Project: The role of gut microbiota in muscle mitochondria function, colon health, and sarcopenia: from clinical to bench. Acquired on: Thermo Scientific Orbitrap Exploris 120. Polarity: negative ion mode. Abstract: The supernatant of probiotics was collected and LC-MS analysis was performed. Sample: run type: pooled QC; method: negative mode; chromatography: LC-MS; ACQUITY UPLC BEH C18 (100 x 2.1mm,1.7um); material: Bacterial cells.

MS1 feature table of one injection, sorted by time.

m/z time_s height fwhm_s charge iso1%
135.0 19 5.4e5 2 - -
206.1 19 5.3e5 2 - -
251.1 19 5.0e5 2 - -
821.5 19 4.2e5 2 - -
193.1 19 3.9e5 2 - -
209.1 19 3.7e5 3 - -
248.1 20 2.3e6 3 - -
267.2 20 2.2e6 2 - -
200.1 20 2.1e6 5 - -
295.3 20 1.8e6 3 - -
347.2 20 1.8e6 2 1 17
180.1 20 1.6e6 3 - -
269.2 20 1.6e6 2 1 14
151.0 20 1.6e6 3 - -
244.1 20 1.5e6 2 - -
214.1 20 1.3e6 3 - -
315.3 20 1.2e6 2 - -
174.1 20 1.1e6 3 - -
241.2 20 1.0e6 2 - -
276.1 20 1.0e6 3 - -
178.1 20 1.0e6 3 - -
172.1 20 9.4e5 3 - -
606.0 20 8.3e5 2 - -
527.3 20 7.2e5 2 - -
356.2 20 6.6e5 2 - -
309.2 20 6.1e5 3 - -
236.1 20 6.0e5 2 - -
377.2 20 5.5e5 2 - -
243.2 20 5.1e5 4 - -
107.1 20 4.5e5 2 - -
530.1 20 4.5e5 4 - -
318.2 20 3.8e5 2 - -
208.1 20 3.7e5 3 - -
865.6 20 3.6e5 3 1 66
138.0 20 3.5e5 3 - -
366.2 20 3.2e5 2 - -
292.1 20 3.1e5 2 - -
363.2 20 3.1e5 2 - -
910.6 20 2.5e5 2 - -
936.6 20 2.4e5 2 - -
825.5 20 2.4e5 3 1 65
176.0 20 2.3e5 5 - -
913.6 20 2.2e5 3 - -
1000.6 20 1.8e5 3 - -
358.2 20 1.7e5 5 - -
336.2 20 1.7e5 3 - -
848.5 20 1.7e5 2 - -
629.3 20 1.4e5 6 - -
400.2 20 1.3e5 4 - -
313.2 21 1.2e6 3 - -
210.0 21 9.7e5 3 - -
382.1 21 8.5e5 3 - -
196.0 21 7.8e5 5 - -
98.0 21 7.7e5 22 - -
997.6 21 5.6e5 3 1 48
953.6 21 5.4e5 3 - -
980.6 21 2.8e5 3 - -
1042.7 21 2.4e5 4 - -
275.1 21 1.6e6 3 - -
108.0 21 1.3e6 4 - -
340.1 22 7.0e5 4 - -
736.4 22 1.9e5 4 - -
780.4 22 1.7e5 5 - -
824.4 22 1.4e5 5 - -
692.3 22 1.4e5 3 - -
535.3 22 1.2e5 4 - -
161.0 23 3.4e5 5 - -
77.0 23 1.2e5 4 - -
804.4 23 1.1e5 3 - -
391.1 23 4.2e5 4 - -
252.0 23 3.5e5 3 - -
716.4 23 1.8e5 4 - -
628.3 23 1.5e5 5 - -
585.3 23 1.1e5 3 - -
145.0 24 2.3e6 3 - -
315.1 24 6.3e5 3 - -
689.4 24 5.3e5 4 - -
733.4 24 5.1e5 5 1 36
778.4 24 1.8e5 5 - -
693.4 24 1.6e5 3 - -
605.3 24 1.5e5 3 - -
649.4 24 1.4e5 3 - -
584.3 24 1.0e5 4 - -
737.4 24 9.3e4 5 - -
195.0 25 1.7e6 3 - -
244.1 25 1.1e6 3 - -
237.1 25 8.0e5 4 - -
309.3 25 7.0e5 3 - -
114.0 25 6.8e5 4 - -
363.2 25 4.9e5 3 - -
232.0 25 1.7e6 3 - -
377.2 25 1.5e6 2 - -
379.2 25 8.7e5 3 - -
463.3 25 7.6e5 2 - -
381.1 25 7.3e5 3 - -
131.0 25 6.3e5 4 - -
134.0 25 5.6e5 3 - -
541.4 25 5.3e5 2 - -
213.1 25 4.6e5 5 - -
427.3 25 2.8e5 3 - -
84.0 25 2.7e5 7 - -
120.0 25 1.9e5 4 - -
74.0 25 1.8e5 9 - -
107.1 26 2.3e6 2 - -
137.0 26 2.1e6 3 - -
411.3 26 1.8e6 3 - -
102.0 26 1.5e6 3 - -
267.2 26 1.5e6 2 - -
127.0 26 1.5e6 3 - -
385.2 26 1.2e6 3 - -
269.2 26 1.1e6 3 - -
241.2 26 1.0e6 3 - -
154.0 26 8.0e5 3 - -
351.2 26 6.4e5 2 - -
139.0 26 5.7e5 3 - -
185.0 26 4.1e5 3 - -
155.1 27 1.4e6 5 - -
166.1 27 1.3e6 4 - -
177.0 27 1.3e6 4 - -
83.0 27 9.8e5 3 - -
160.0 27 5.9e5 4 - -
170.0 27 5.8e5 3 - -
122.0 27 3.8e5 3 - -
329.2 27 2.7e5 3 - -
374.2 27 2.6e5 3 - -
274.1 27 2.1e5 3 - -
110.0 27 1.8e5 3 - -
339.2 27 1.8e5 3 - -
136.0 27 2.1e6 3 - -
197.1 27 1.9e6 3 - -
282.1 27 1.6e6 6 - -
262.1 27 1.5e6 5 - -
138.0 27 1.5e6 6 - -
163.0 27 1.4e6 3 - -
150.1 27 1.4e6 3 - -
303.2 27 1.4e6 3 1 9
126.0 27 8.2e5 3 - -
117.0 27 7.1e5 3 - -
202.0 27 6.9e5 4 - -
251.1 27 5.4e5 3 - -
303.0 27 5.3e5 5 1 25
211.1 27 4.9e5 9 - -
265.1 27 4.7e5 3 - -
128.0 27 3.0e5 5 - -
433.0 27 2.5e5 3 - -
285.1 28 2.0e6 4 - -
316.1 28 7.7e5 3 - -
100.0 28 3.1e5 3 - -
257.1 29 2.1e6 5 - -
236.1 29 1.8e6 3 - -
205.1 29 1.7e6 3 - -
217.1 29 1.5e6 5 - -
254.1 29 1.1e6 3 - -
417.2 29 1.0e6 3 - -
341.1 29 9.4e5 6 1 22
315.1 29 4.4e5 3 - -
399.1 29 1.5e6 3 - -
401.1 29 1.4e6 4 - -
271.2 29 8.9e5 3 - -
140.0 29 4.9e5 5 - -
247.1 30 2.3e6 3 - -
267.1 30 2.0e6 3 - -
164.0 30 1.5e6 4 - -
123.0 30 1.3e6 3 - -
365.0 30 1.2e6 4 - -
367.0 30 1.2e6 2 - -
345.1 30 1.1e6 3 - -
305.0 30 8.6e5 3 1 28
405.1 30 6.4e5 3 - -
327.1 30 5.5e5 4 - -
375.1 30 2.5e5 4 - -
194.0 31 1.5e6 5 - -
318.2 31 1.3e6 5 - -
255.2 31 8.6e5 11 - -
340.1 31 5.8e5 3 1 36
279.1 31 2.9e5 13 - -
330.1 31 2.2e5 4 - -
144.0 31 1.9e6 3 - -
317.1 31 1.7e6 4 - -
209.1 31 1.6e6 7 - -
243.1 31 1.1e6 5 - -
212.1 31 8.7e5 5 - -
249.0 31 8.3e5 5 - -
109.0 31 5.6e5 11 - -
393.2 31 5.3e5 3 - -
394.2 31 4.7e5 3 - -
390.1 31 4.5e5 9 - -
281.2 31 4.1e5 7 - -
421.2 31 3.7e5 5 - -
253.1 31 3.5e5 7 - -
561.3 31 1.2e5 4 - -
865.5 31 9.9e4 5 - -
208.1 32 1.7e6 5 - -
304.1 32 6.5e5 3 - -
384.2 32 3.7e5 2 - -
777.4 32 3.0e5 8 - -
336.1 32 2.8e5 7 - -
760.4 32 1.3e5 3 - -
133.1 33 1.9e6 4 - -
193.1 33 1.4e6 3 - -
347.2 33 1.3e6 3 - -
106.0 33 2.4e5 9 - -
427.3 33 2.3e5 3 - -
263.1 33 1.8e6 5 - -
219.0 33 1.3e6 5 - -
99.0 33 1.1e6 8 - -
210.1 33 7.5e5 11 - -
311.2 33 6.3e5 5 - -
173.1 33 5.1e5 4 - -
215.2 33 4.3e5 4 - -
252.1 33 4.3e5 16 - -
368.1 33 2.5e5 5 - -
381.1 33 2.1e5 5 - -
107.0 33 1.4e5 5 - -
167.1 34 2.5e6 4 - -
527.3 34 2.3e6 4 1 29
163.0 34 2.3e6 5 - -
290.2 34 1.9e6 3 1 18
281.1 34 1.9e6 4 - -
292.1 34 1.4e6 4 - -
176.0 34 1.1e6 4 - -
307.1 34 8.6e5 3 - -
139.1 34 8.0e5 5 - -
314.2 34 6.9e5 2 - -
302.1 34 6.6e5 4 - -
241.1 34 6.2e5 5 - -
396.1 34 3.5e5 2 - -
105.0 34 2.1e5 10 - -
649.4 34 1.8e5 7 - -
361.2 34 1.7e5 3 - -
425.2 34 1.5e5 4 - -
737.4 34 1.3e5 4 - -
362.1 35 1.3e6 3 - -
86.0 35 8.8e5 4 - -
306.1 35 2.4e5 15 - -
298.1 35 2.0e5 7 - -
376.2 35 1.9e5 5 - -
224.1 35 2.5e6 5 - -
189.0 35 1.8e6 5 - -
207.1 35 1.7e6 3 - -
159.1 35 1.6e6 4 - -
319.2 35 1.4e6 6 - -
141.0 35 1.1e6 9 - -
150.1 35 9.7e5 3 - -
154.0 35 8.3e5 5 - -
469.2 35 4.3e5 4 - -
352.1 35 1.8e5 5 - -
138.1 36 1.2e6 5 - -
311.2 36 1.1e6 3 1 21
97.0 36 7.7e5 5 - -
513.3 36 6.9e5 5 1 29
333.1 36 5.6e5 5 - -
256.2 36 5.1e5 4 - -
164.0 37 1.5e6 4 - -
174.1 37 1.2e6 5 - -
344.1 37 9.7e5 6 - -
206.0 37 9.7e5 4 - -
181.0 37 9.0e5 13 - -
92.1 37 2.1e5 5 - -
395.2 37 1.2e5 7 - -
371.2 37 1.1e5 3 - -
188.0 37 1.7e6 3 - -
273.1 37 1.7e6 5 - -
278.1 37 1.4e6 4 - -
229.1 37 9.5e5 4 - -
255.1 37 6.2e5 6 - -
331.1 37 6.1e5 11 - -
369.1 37 3.6e5 3 - -
467.2 37 3.3e5 3 - -
302.1 37 2.5e5 6 - -
179.1 38 2.4e6 4 - -
257.1 38 2.3e6 4 1 21
392.2 38 1.6e6 3 1 19
267.1 38 5.4e5 6 - -
473.3 38 3.5e5 4 - -
110.0 38 2.2e5 8 - -
363.1 38 1.7e5 7 - -
358.2 39 1.9e6 4 1 21
145.1 39 7.4e5 7 - -
217.1 39 2.4e6 3 - -
557.3 39 1.2e6 5 1 29
356.1 39 1.1e6 3 - -
134.0 39 9.8e5 3 - -
314.2 39 8.0e5 4 - -
462.1 39 7.2e5 4 - -
388.2 39 3.4e5 5 - -
372.2 39 1.4e5 4 - -
175.1 40 1.7e6 7 - -
143.9 40 1.5e6 3 - -
122.0 40 1.4e6 3 - -
198.0 40 1.3e6 8 - -
80.0 40 1.3e6 4 - -
305.2 40 1.3e6 5 - -
224.9 40 1.1e6 4 - -
197.1 40 1.1e6 3 - -
160.0 40 8.4e5 3 - -
329.2 40 7.9e5 7 - -
248.6 40 7.5e5 5 - -
517.3 40 7.2e5 4 1 34
138.1 40 7.2e5 8 - -
254.1 40 5.7e5 3 - -
171.0 40 5.7e5 5 - -
308.1 40 5.6e5 5 - -
440.2 40 4.3e5 3 - -
208.1 40 4.1e5 5 - -
541.3 40 2.9e5 4 - -
157.1 40 2.9e5 3 - -
384.2 40 1.6e5 6 - -
107.1 40 1.6e5 3 - -
406.2 41 2.5e6 4 - -
601.3 41 1.9e6 4 1 34
327.1 41 1.5e6 3 - -
301.1 41 1.4e6 3 - -
125.0 41 1.0e6 9 - -
205.0 41 8.1e5 7 - -
426.2 41 4.9e5 3 - -
584.3 41 4.6e5 3 - -
385.1 41 2.5e5 5 - -
288.1 41 2.1e5 19 - -
247.1 41 1.5e6 6 - -
97.0 41 1.5e6 3 - -
133.1 41 1.3e6 3 - -
561.3 41 1.0e6 4 1 34
303.1 41 1.0e6 7 - -
135.0 41 9.1e5 3 - -
585.3 41 7.4e5 3 - -
347.2 41 7.1e5 4 - -
246.1 41 6.7e5 9 - -
373.1 41 5.0e5 4 - -
452.2 41 1.9e5 10 - -
429.2 42 2.2e6 3 1 27
228.0 42 1.7e6 7 - -
366.1 42 1.2e6 3 - -
628.3 42 6.6e5 5 1 57
345.1 42 3.7e5 6 - -
537.2 42 3.7e5 7 - -
341.1 43 9.6e5 5 - -
491.1 43 4.5e5 3 - -
323.1 43 4.2e5 5 - -
278.1 43 2.5e6 4 - -
333.1 43 1.2e6 5 - -
605.3 43 1.1e6 5 - -
672.3 43 7.9e5 7 - -
415.2 43 6.8e5 3 - -
322.1 43 6.2e5 4 - -
795.4 43 2.8e5 6 - -
382.2 43 2.3e5 7 - -
399.1 44 1.5e6 8 1 20
367.2 44 8.5e5 5 1 41
354.2 44 8.5e5 8 - -
588.3 44 2.6e5 4 - -
374.1 44 2.4e5 8 - -
264.1 45 1.1e6 5 - -
221.1 45 9.1e5 6 - -
250.1 45 7.3e5 4 - -
355.1 45 4.0e5 4 - -
370.1 45 3.3e5 4 - -
343.1 46 1.7e6 4 - -
649.4 46 1.4e6 5 1 29
319.1 46 7.5e5 4 - -
393.1 46 5.6e5 3 - -
152.1 46 5.3e5 11 - -
381.2 46 3.1e5 3 - -
348.1 46 2.6e5 7 - -
108.0 46 2.5e5 8 - -
302.1 46 2.0e5 4 - -
395.2 46 1.6e5 7 - -
309.1 47 2.4e6 4 - -
300.1 47 1.8e6 5 - -
177.0 47 1.0e6 6 - -
336.1 47 3.8e5 3 - -
412.2 47 3.7e5 4 - -
349.1 47 2.3e5 13 - -
359.1 47 1.4e6 3 - -
293.1 47 1.0e6 9 - -
172.1 47 9.6e5 12 - -
171.1 47 9.4e5 5 - -
716.4 47 8.9e5 5 1 54
314.2 47 6.3e5 5 - -
128.1 47 4.2e5 7 - -
403.2 47 4.1e5 8 - -
376.2 47 2.6e5 4 - -
324.1 47 2.4e5 9 - -
90.0 47 2.2e5 5 - -
371.2 47 2.2e5 9 - -
503.3 47 1.9e5 10 - -
96.0 47 1.3e5 4 - -
777.4 48 1.7e6 5 1 30
693.4 48 9.7e5 5 - -
75.0 48 6.7e5 11 - -
673.4 48 6.7e5 5 - -
301.1 48 6.4e5 5 - -
760.4 48 6.3e5 5 - -
164.1 48 4.2e5 5 - -
279.1 48 3.9e5 4 - -
390.2 48 2.9e5 8 - -
736.4 48 2.6e5 6 - -
355.2 48 2.3e5 3 - -
822.4 48 1.7e5 9 - -
144.0 48 1.3e5 5 - -
